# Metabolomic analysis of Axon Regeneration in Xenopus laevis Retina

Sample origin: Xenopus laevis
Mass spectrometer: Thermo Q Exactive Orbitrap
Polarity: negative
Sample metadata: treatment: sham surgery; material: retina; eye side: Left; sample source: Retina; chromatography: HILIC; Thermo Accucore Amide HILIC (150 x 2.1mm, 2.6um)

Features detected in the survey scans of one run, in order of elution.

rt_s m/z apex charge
151 195.818 5.2e3 -
153 144.991 2.2e4 -
153 194.988 1.9e4 -
155 134.865 8.6e4 -
155 82.971 7.0e4 -
155 164.835 6.9e4 -
155 128.959 4.5e4 -
155 107.993 3.6e4 -
155 135.970 2.7e4 -
155 137.008 2.3e4 -
155 112.982 1.5e4 -
155 118.013 1.4e4 -
155 179.841 1.0e4 -
155 316.948 8.7e3 -
155 286.089 6.5e3 -
155 198.026 5.3e3 -
155 130.956 4.7e3 -
156 178.977 2.7e4 -
158 84.950 4.0e4 -
161 199.799 7.4e3 -
162 200.119 8.6e4 -
162 164.835 7.3e4 -
162 139.001 6.3e4 -
162 84.950 5.7e4 -
162 181.036 4.0e4 -
162 171.007 3.6e4 -
162 190.928 3.4e4 -
162 172.083 3.3e4 -
162 191.000 3.1e4 -
162 135.970 2.8e4 -
162 144.991 2.8e4 -
162 137.008 2.5e4 -
162 195.806 2.3e4 -
162 194.988 1.9e4 -
162 231.071 1.5e4 -
162 173.004 1.2e4 -
162 157.872 1.1e4 -
162 316.948 8.4e3 -
162 167.931 8.4e3 -
162 259.001 7.5e3 -
162 339.200 6.5e3 -
162 261.813 5.5e3 -
162 159.844 5.1e3 -
162 213.982 5.0e3 -
163 105.959 1.1e4 -
164 82.971 4.2e4 -
164 107.993 3.0e4 -
165 181.036 3.3e4 -
165 188.897 1.0e4 -
165 190.894 7.0e3 -
166 196.811 6.5e4 -
166 197.803 2.4e4 -
167 197.812 2.7e4 -
167 138.005 1.6e4 -
167 362.970 5.5e3 -
168 164.835 8.5e4 -
168 328.128 6.8e4 1
168 68.994 6.4e4 -
168 187.861 6.3e4 -
168 190.928 6.3e4 -
168 209.833 5.8e4 -
168 139.001 5.5e4 -
168 300.097 4.9e4 -
168 189.858 4.2e4 -
168 172.083 4.1e4 -
168 235.926 4.0e4 -
168 218.817 4.0e4 -
168 314.113 4.0e4 -
168 259.817 4.0e4 -
168 135.970 3.7e4 -
168 144.991 3.2e4 -
168 176.817 3.0e4 -
168 336.078 3.0e4 -
168 180.899 2.7e4 -
168 222.830 2.6e4 -
168 194.988 2.6e4 -
168 112.982 2.6e4 -
168 224.827 2.5e4 -
168 156.056 2.3e4 1
168 195.806 2.3e4 -
168 248.961 2.3e4 -
168 594.323 2.2e4 1
168 137.008 2.1e4 -
168 287.078 2.1e4 -
168 170.870 2.0e4 -
168 138.859 1.9e4 -
168 189.931 1.8e4 -
168 277.131 1.7e4 1
168 382.164 1.5e4 -
168 172.867 1.4e4 -
168 352.073 1.3e4 -
168 263.115 1.2e4 -
168 215.868 1.2e4 -
168 321.103 1.2e4 1
168 275.824 1.2e4 -
168 273.828 1.1e4 -
168 222.811 1.1e4 -
168 221.852 1.1e4 -
168 203.844 1.1e4 -
168 146.938 1.1e4 -
168 161.849 1.0e4 -
168 490.072 1.0e4 -
168 195.818 1.0e4 -
168 325.185 1.0e4 -
168 181.837 9.9e3 -
168 256.822 9.5e3 -
168 157.862 9.4e3 -
168 488.075 9.4e3 -
168 225.897 8.9e3 -
168 226.824 8.5e3 -
168 252.109 8.2e3 -
168 433.236 7.8e3 -
168 179.840 7.8e3 -
168 253.827 7.6e3 -
168 332.123 7.5e3 -
168 163.846 7.5e3 -
168 217.865 7.4e3 -
168 408.179 7.3e3 -
168 203.018 7.2e3 -
168 224.803 7.2e3 -
168 438.244 7.1e3 -
168 423.208 6.9e3 -
168 223.798 6.8e3 -
168 119.946 6.6e3 -
168 267.848 6.5e3 -
168 387.078 6.4e3 -
168 218.103 6.3e3 -
168 258.819 6.0e3 -
168 191.855 5.9e3 -
168 107.985 5.6e3 -
168 126.904 5.5e3 -
168 243.796 5.4e3 -
168 436.072 5.4e3 -
168 214.880 5.4e3 -
168 484.265 5.3e3 -
168 297.869 5.3e3 -
168 305.963 5.2e3 -
168 299.866 5.0e3 -
168 218.088 4.8e3 -
171 186.001 6.3e4 1
171 189.858 2.9e4 -
171 128.959 2.5e4 -
171 254.012 1.6e4 -
171 138.005 1.5e4 -
171 265.148 9.0e3 -
171 221.800 8.2e3 -
171 180.989 5.9e3 -
171 498.280 5.9e3 -
178 131.035 5.0e3 -
179 391.189 8.2e4 -
179 155.873 8.0e4 -
179 82.971 7.9e4 -
179 162.982 7.6e4 1
179 139.001 7.1e4 -
179 381.160 7.0e4 -
179 187.860 6.8e4 -
179 244.985 6.6e4 -
179 190.928 6.0e4 -
179 209.833 5.7e4 -
179 136.861 5.5e4 -
179 128.959 5.1e4 -
179 107.993 4.9e4 -
179 218.817 4.8e4 -
179 197.812 4.5e4 -
179 220.814 4.3e4 -
179 259.816 4.2e4 -
179 197.804 3.9e4 -
179 180.972 3.8e4 -
179 135.970 3.7e4 -
179 197.803 3.6e4 -
179 176.817 3.4e4 -
179 157.872 2.9e4 -
179 383.157 2.7e4 1
179 178.977 2.6e4 -
179 137.008 2.6e4 -
179 344.979 2.4e4 1
179 156.056 2.3e4 1
179 180.899 2.2e4 -
179 189.931 2.2e4 -
179 170.870 2.1e4 -
179 248.961 2.1e4 -
179 224.827 2.1e4 -
179 118.013 2.0e4 -
179 153.991 2.0e4 -
179 112.987 1.9e4 1
179 202.802 1.9e4 -
179 157.870 1.9e4 -
179 102.956 1.9e4 -
179 171.007 1.9e4 -
179 197.814 1.8e4 -
179 105.959 1.8e4 -
179 221.852 1.8e4 -
179 236.096 1.8e4 -
179 199.800 1.8e4 -
179 155.970 1.7e4 -
179 219.855 1.7e4 -
179 172.867 1.6e4 -
179 222.811 1.5e4 -
179 288.088 1.5e4 -
179 270.065 1.5e4 -
